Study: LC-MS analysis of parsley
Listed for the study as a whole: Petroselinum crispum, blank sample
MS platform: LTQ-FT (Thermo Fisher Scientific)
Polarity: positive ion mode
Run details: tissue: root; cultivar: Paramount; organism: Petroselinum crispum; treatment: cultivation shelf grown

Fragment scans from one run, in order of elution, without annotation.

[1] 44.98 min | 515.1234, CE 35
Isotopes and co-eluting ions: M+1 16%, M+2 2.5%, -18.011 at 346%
385.3704 = 168 | 443.1128 = 241 | 460.9373 = 355 | 461.8722 = 160 | 471.3079 = 300 | 479.1097 = 419 | 480.1694 = 119 | 496.2697 = 481 | 497.2922 = 999 | 505.4837 = 280

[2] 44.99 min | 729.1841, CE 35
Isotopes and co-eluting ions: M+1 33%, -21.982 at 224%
437.2590 = 224 | 481.2290 = 402 | 599.3077 = 24 | 641.3074 = 425 | 643.3085 = 389 | 685.3650 = 999 | 711.4805 = 49

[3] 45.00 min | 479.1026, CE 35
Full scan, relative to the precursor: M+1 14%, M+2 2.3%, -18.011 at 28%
213.1049 = 28 | 231.0541 = 46 | 317.0616 = 60 | 339.0896 = 46 | 357.0360 = 44 | 413.8665 = 27 | 443.0865 = 143 | 461.1653 = 999

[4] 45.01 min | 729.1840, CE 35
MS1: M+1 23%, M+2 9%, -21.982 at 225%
437.1831 = 259 | 481.2195 = 447 | 599.4075 = 23 | 641.3329 = 494 | 643.4045 = 441 | 685.3069 = 999 | 711.2717 = 63

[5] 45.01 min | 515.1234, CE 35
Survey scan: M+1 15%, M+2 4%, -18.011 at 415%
339.0377 = 161 | 417.4400 = 134 | 444.0437 = 191 | 461.0278 = 231 | 462.0598 = 209 | 471.4619 = 166 | 478.9710 = 466 | 480.0384 = 159 | 496.3620 = 415 | 497.2996 = 999

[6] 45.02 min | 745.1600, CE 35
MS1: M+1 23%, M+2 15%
453.2288 = 73 | 497.2342 = 290 | 615.3021 = 25 | 657.2286 = 454 | 659.3511 = 211 | 701.2238 = 999 | 727.3287 = 43

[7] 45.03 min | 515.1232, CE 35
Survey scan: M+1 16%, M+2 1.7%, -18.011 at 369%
284.9133 = 162 | 373.1736 = 156 | 385.3148 = 189 | 443.1384 = 216 | 471.3519 = 258 | 478.9434 = 506 | 479.9464 = 220 | 481.8214 = 184 | 496.5065 = 579 | 497.3726 = 999

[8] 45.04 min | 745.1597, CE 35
453.1543 = 81 | 497.2299 = 233 | 615.3189 = 24 | 657.2755 = 452 | 659.3670 = 263 | 701.3460 = 999 | 727.3073 = 55

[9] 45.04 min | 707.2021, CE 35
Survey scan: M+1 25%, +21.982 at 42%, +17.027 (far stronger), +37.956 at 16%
271.0408 = 652 | 324.3393 = 352 | 545.4749 = 537 | 578.2124 = 346 | 588.2937 = 440 | 623.4344 = 499 | 634.4709 = 339 | 674.9717 = 412 | 689.4252 = 999 | 690.4749 = 588

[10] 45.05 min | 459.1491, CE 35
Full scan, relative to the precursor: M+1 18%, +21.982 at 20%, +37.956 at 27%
183.0385 = 523 | 209.0230 = 377 | 223.0594 = 659 | 287.2299 = 370 | 301.1770 = 733 | 319.1239 = 645 | 337.2123 = 220 | 423.1501 = 517 | 440.3994 = 192 | 441.1536 = 999

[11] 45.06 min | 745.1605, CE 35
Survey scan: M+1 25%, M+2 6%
453.2095 = 74 | 497.2622 = 243 | 657.2862 = 436 | 659.3234 = 236 | 701.2844 = 999 | 727.3914 = 32

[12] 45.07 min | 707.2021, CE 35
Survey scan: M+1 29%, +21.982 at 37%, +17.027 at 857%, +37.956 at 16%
400.1097 = 823 | 430.3198 = 602 | 662.5909 = 645 | 663.4788 = 660 | 664.1171 = 555 | 672.1650 = 513 | 689.3784 = 687 | 690.5633 = 999 | 691.8369 = 645 | 696.3147 = 990

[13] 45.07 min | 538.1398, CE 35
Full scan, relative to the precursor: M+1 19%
167.9799 = 94 | 186.0921 = 60 | 228.0867 = 98 | 234.1043 = 49 | 246.1361 = 119 | 272.0390 = 341 | 290.0609 = 999 | 303.2343 = 238 | 452.1699 = 123 | 494.1913 = 131

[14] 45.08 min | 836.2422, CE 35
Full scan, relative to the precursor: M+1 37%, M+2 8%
304.1097 = 562 | 338.8199 = 587 | 425.0345 = 616 | 479.0127 = 466 | 673.0577 = 640 | 750.4745 = 418 | 791.5444 = 999 | 792.1886 = 672 | 817.3665 = 882 | 818.3975 = 495

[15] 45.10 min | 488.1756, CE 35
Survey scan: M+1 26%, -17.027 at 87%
163.0286 = 118 | 289.0660 = 329 | 291.1877 = 90 | 306.9615 = 999 | 309.1866 = 537 | 325.0433 = 86 | 402.1186 = 83 | 456.9572 = 135 | 469.4505 = 262 | 478.6835 = 101

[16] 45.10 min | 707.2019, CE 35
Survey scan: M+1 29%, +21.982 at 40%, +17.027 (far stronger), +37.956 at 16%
358.0780 = 560 | 443.3835 = 337 | 545.3667 = 461 | 634.5875 = 466 | 663.6164 = 340 | 672.1951 = 430 | 685.8721 = 492 | 689.3566 = 999 | 690.1540 = 425 | 693.5376 = 407

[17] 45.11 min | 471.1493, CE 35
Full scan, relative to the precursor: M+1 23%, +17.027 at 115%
223.0505 = 139 | 288.9567 = 96 | 307.0022 = 111 | 355.2835 = 116 | 405.8747 = 121 | 427.1606 = 206 | 435.2496 = 103 | 452.2725 = 999 | 453.2992 = 987 | 461.3312 = 173

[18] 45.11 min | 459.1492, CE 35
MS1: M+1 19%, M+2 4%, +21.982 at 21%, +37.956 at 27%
183.0728 = 531 | 209.0362 = 375 | 223.1674 = 730 | 287.1492 = 429 | 301.2079 = 686 | 319.1532 = 731 | 337.1841 = 192 | 423.0561 = 618 | 440.4339 = 252 | 441.1396 = 999

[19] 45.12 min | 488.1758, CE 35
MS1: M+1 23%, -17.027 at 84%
163.0377 = 101 | 288.9824 = 306 | 291.1271 = 73 | 306.9742 = 665 | 309.2020 = 250 | 355.3004 = 73 | 469.1462 = 146 | 469.9932 = 176 | 470.7511 = 999 | 478.5377 = 95

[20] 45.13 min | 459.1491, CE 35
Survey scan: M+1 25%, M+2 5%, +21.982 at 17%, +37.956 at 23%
183.0628 = 553 | 209.1016 = 447 | 211.1523 = 173 | 223.1860 = 740 | 287.1336 = 460 | 301.1699 = 545 | 319.1548 = 731 | 405.2779 = 230 | 423.0680 = 533 | 441.1418 = 999

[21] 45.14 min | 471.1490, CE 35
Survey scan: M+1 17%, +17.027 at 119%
306.9580 = 129 | 308.8035 = 157 | 342.1353 = 71 | 355.3459 = 91 | 397.0462 = 80 | 427.1675 = 110 | 435.4189 = 116 | 452.2185 = 999 | 453.2039 = 994 | 461.7272 = 173

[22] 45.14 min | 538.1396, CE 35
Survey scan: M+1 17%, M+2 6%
168.0198 = 81 | 228.1480 = 118 | 234.2094 = 123 | 246.0862 = 126 | 272.1458 = 391 | 290.0734 = 999 | 303.2235 = 562 | 374.2134 = 55 | 452.2698 = 113 | 494.2729 = 142

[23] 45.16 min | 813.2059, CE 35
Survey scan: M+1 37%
271.1832 = 415 | 403.3224 = 81 | 479.0934 = 75 | 519.3069 = 786 | 636.5417 = 87 | 651.2712 = 999 | 681.4350 = 136 | 683.2856 = 90 | 794.0696 = 197 | 795.4172 = 217

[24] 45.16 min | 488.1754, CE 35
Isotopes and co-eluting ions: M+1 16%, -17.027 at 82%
162.9137 = 141 | 288.8672 = 451 | 291.2543 = 50 | 306.9571 = 999 | 309.2296 = 378 | 325.2094 = 77 | 333.2658 = 52 | 355.4015 = 159 | 469.4614 = 414 | 478.7693 = 112

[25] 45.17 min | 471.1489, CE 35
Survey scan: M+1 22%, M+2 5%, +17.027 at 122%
223.0733 = 114 | 289.0690 = 108 | 307.1804 = 125 | 309.1214 = 88 | 355.2400 = 116 | 427.5113 = 94 | 435.3480 = 115 | 452.3112 = 865 | 453.2657 = 999 | 461.6990 = 163

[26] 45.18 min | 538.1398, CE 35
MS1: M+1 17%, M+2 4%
168.0060 = 68 | 228.1007 = 94 | 234.2064 = 206 | 246.1514 = 108 | 272.0346 = 263 | 290.1239 = 999 | 303.1997 = 773 | 452.3367 = 137 | 494.2914 = 113 | 520.2370 = 59

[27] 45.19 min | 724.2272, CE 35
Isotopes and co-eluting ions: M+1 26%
211.0605 = 240 | 231.0325 = 121 | 319.1869 = 166 | 339.1030 = 219 | 357.0418 = 168 | 425.0644 = 163 | 443.1917 = 433 | 458.9804 = 133 | 461.1146 = 999 | 478.9710 = 536

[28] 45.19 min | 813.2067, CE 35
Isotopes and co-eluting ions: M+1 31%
271.1005 = 423 | 433.2187 = 188 | 519.2500 = 829 | 537.6193 = 66 | 645.6389 = 77 | 651.1771 = 999 | 681.4225 = 157 | 713.2359 = 151 | 794.3565 = 96 | 795.3566 = 222

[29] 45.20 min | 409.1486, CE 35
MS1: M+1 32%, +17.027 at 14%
247.0687 = 999

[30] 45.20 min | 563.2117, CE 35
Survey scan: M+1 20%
270.9551 = 165 | 355.2374 = 999 | 400.4646 = 179 | 431.3036 = 88 | 441.2910 = 113 | 498.3663 = 82 | 499.1380 = 90 | 517.5982 = 151 | 545.0189 = 558 | 554.4532 = 77

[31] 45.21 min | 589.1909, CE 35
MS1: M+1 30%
311.1293 = 249 | 323.0873 = 342 | 335.2054 = 73 | 401.2413 = 78 | 505.2971 = 150 | 523.1871 = 215 | 541.2897 = 225 | 559.1641 = 999 | 570.2132 = 95 | 571.2839 = 163

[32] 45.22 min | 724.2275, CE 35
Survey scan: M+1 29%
211.0912 = 268 | 231.0888 = 131 | 273.0357 = 154 | 319.1737 = 184 | 339.0103 = 230 | 356.9589 = 215 | 425.0091 = 149 | 443.0424 = 466 | 461.1413 = 999 | 479.0349 = 627

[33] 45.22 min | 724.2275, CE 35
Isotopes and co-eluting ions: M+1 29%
211.0650 = 328 | 230.9634 = 268 | 301.0225 = 705 | 339.1031 = 460 | 442.4219 = 270 | 443.2071 = 663 | 461.2052 = 936 | 462.1721 = 839 | 479.0411 = 999 | 480.0867 = 582

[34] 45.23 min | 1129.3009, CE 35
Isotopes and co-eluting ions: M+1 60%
486.2928 = 321 | 508.2860 = 737 | 607.5800 = 329 | 966.4164 = 978 | 967.6600 = 226 | 999.6704 = 933 | 1034.0037 = 760 | 1092.5256 = 637 | 1111.3422 = 999

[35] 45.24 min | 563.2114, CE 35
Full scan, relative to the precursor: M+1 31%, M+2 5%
201.1516 = 420 | 339.3117 = 251 | 348.1893 = 270 | 355.3466 = 577 | 490.2900 = 351 | 502.8218 = 433 | 527.3078 = 401 | 537.1775 = 760 | 544.5626 = 871 | 545.3649 = 999

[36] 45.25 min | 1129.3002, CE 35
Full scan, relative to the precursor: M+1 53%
384.2678 = 807 | 565.2334 = 586 | 611.2491 = 352 | 799.1936 = 999 | 1046.5765 = 530 | 1069.6598 = 332

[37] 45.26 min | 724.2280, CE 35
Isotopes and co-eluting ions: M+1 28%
211.0501 = 339 | 319.1190 = 225 | 339.2024 = 224 | 356.9514 = 223 | 425.0689 = 157 | 441.0319 = 176 | 443.1775 = 539 | 458.9993 = 174 | 461.0615 = 999 | 479.1755 = 585

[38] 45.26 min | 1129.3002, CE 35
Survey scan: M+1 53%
520.3300 = 543 | 634.5696 = 999 | 738.6899 = 429 | 846.5581 = 814 | 954.0519 = 353 | 995.2719 = 345 | 997.7700 = 630 | 1033.7876 = 407 | 1085.6982 = 700 | 1111.7080 = 391

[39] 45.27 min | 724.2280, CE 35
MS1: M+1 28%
211.0532 = 234 | 301.1436 = 340 | 339.0086 = 204 | 357.0159 = 260 | 443.1287 = 410 | 444.1439 = 215 | 461.1576 = 999 | 462.2123 = 444 | 478.9689 = 599 | 480.0146 = 277

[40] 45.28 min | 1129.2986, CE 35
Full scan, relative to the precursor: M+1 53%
1030.0026 = 557 | 1110.3621 = 999

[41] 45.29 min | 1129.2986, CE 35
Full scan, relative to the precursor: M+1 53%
412.0314 = 999 | 459.1599 = 195 | 463.1767 = 155 | 647.8026 = 478 | 953.4542 = 333 | 999.4458 = 391 | 1111.7957 = 320 | 1113.6980 = 388

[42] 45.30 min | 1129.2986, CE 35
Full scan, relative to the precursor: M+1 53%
569.5627 = 514 | 626.4902 = 591 | 640.3601 = 429 | 841.6987 = 999 | 885.1199 = 349 | 887.3386 = 448 | 960.6868 = 316 | 985.3322 = 550 | 1086.7885 = 990 | 1113.4314 = 330

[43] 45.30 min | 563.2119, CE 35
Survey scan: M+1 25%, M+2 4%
294.2720 = 293 | 335.4069 = 397 | 355.3607 = 201 | 475.3860 = 214 | 517.5901 = 344 | 519.5606 = 214 | 533.4117 = 211 | 535.2416 = 413 | 537.4113 = 235 | 544.3100 = 999

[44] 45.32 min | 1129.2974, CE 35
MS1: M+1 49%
565.0607 = 319 | 784.9170 = 148 | 791.1872 = 430 | 954.6896 = 209 | 968.6741 = 156 | 1001.1732 = 168 | 1057.7029 = 154 | 1092.7994 = 204 | 1103.6239 = 999 | 1111.4431 = 819

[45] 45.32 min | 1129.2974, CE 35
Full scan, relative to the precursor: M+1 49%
641.1867 = 183 | 861.9611 = 448 | 1018.2625 = 388 | 1109.4570 = 999 | 1112.8514 = 332

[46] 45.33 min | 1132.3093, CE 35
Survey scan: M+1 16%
672.0704 = 313 | 849.7141 = 530 | 865.4792 = 429 | 944.7089 = 524 | 1022.4714 = 895 | 1056.8950 = 497 | 1062.4148 = 999 | 1114.4736 = 727 | 1116.9866 = 532 | 1117.8514 = 664

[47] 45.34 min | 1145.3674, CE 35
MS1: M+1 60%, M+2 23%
419.6880 = 431 | 432.3071 = 401 | 479.5791 = 482 | 618.8853 = 566 | 672.6506 = 215 | 829.6121 = 261 | 962.7784 = 380 | 1098.5254 = 440 | 1127.3669 = 554 | 1128.5858 = 999

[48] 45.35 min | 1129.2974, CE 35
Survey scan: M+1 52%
506.6883 = 234 | 544.4615 = 333 | 592.2491 = 167 | 832.8430 = 167 | 837.5913 = 161 | 999.0493 = 226 | 1000.3646 = 160 | 1051.4211 = 610 | 1084.2324 = 392 | 1116.1416 = 999

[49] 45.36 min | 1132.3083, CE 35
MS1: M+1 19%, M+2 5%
750.4537 = 999 | 781.2802 = 958 | 822.1628 = 641 | 882.1187 = 226

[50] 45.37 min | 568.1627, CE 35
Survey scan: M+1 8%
271.0875 = 979 | 272.0635 = 999 | 273.0562 = 946 | 274.1931 = 234 | 404.0535 = 32 | 405.2192 = 118 | 433.1573 = 162 | 434.1506 = 348 | 435.1183 = 837 | 436.1100 = 338

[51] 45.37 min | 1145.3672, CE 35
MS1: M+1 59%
854.3503 = 361 | 870.5940 = 239 | 959.7288 = 240 | 982.0958 = 999 | 982.7097 = 89 | 1022.3895 = 340 | 1066.5482 = 129 | 1084.8198 = 140 | 1102.8320 = 328

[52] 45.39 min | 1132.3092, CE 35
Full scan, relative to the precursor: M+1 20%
426.0887 = 403 | 676.7093 = 230 | 849.5475 = 210 | 882.9213 = 768 | 981.6711 = 362 | 1035.7310 = 512 | 1087.5292 = 464 | 1095.3627 = 999 | 1104.6532 = 261 | 1115.7429 = 790

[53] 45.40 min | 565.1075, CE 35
271.0707 = 999 | 403.2655 = 28 | 433.1158 = 426

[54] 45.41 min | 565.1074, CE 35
271.0815 = 999 | 403.2285 = 31 | 433.2025 = 422

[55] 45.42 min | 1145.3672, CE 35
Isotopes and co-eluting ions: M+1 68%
517.4991 = 697 | 820.4135 = 665 | 917.4807 = 286 | 1050.3890 = 999 | 1126.3998 = 202 | 1127.2927 = 593

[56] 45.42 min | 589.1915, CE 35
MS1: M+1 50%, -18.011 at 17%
281.2660 = 137 | 308.1899 = 116 | 311.2355 = 405 | 323.2809 = 441 | 401.2037 = 267 | 523.1298 = 194 | 524.5688 = 314 | 541.1834 = 178 | 559.2324 = 999 | 570.9847 = 208

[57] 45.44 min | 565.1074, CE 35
271.1199 = 999 | 403.1638 = 29 | 433.0959 = 421

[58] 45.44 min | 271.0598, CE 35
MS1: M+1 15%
145.0117 = 236 | 145.9381 = 159 | 152.9324 = 999 | 154.0170 = 568 | 203.0491 = 156 | 204.1436 = 174 | 225.0316 = 180 | 226.0029 = 247 | 229.1136 = 231 | 230.1390 = 289

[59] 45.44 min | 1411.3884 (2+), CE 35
1013.1024 = 464 | 1361.2092 = 999

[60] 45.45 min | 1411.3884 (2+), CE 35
1298.0640 = 999 | 1324.3523 = 670
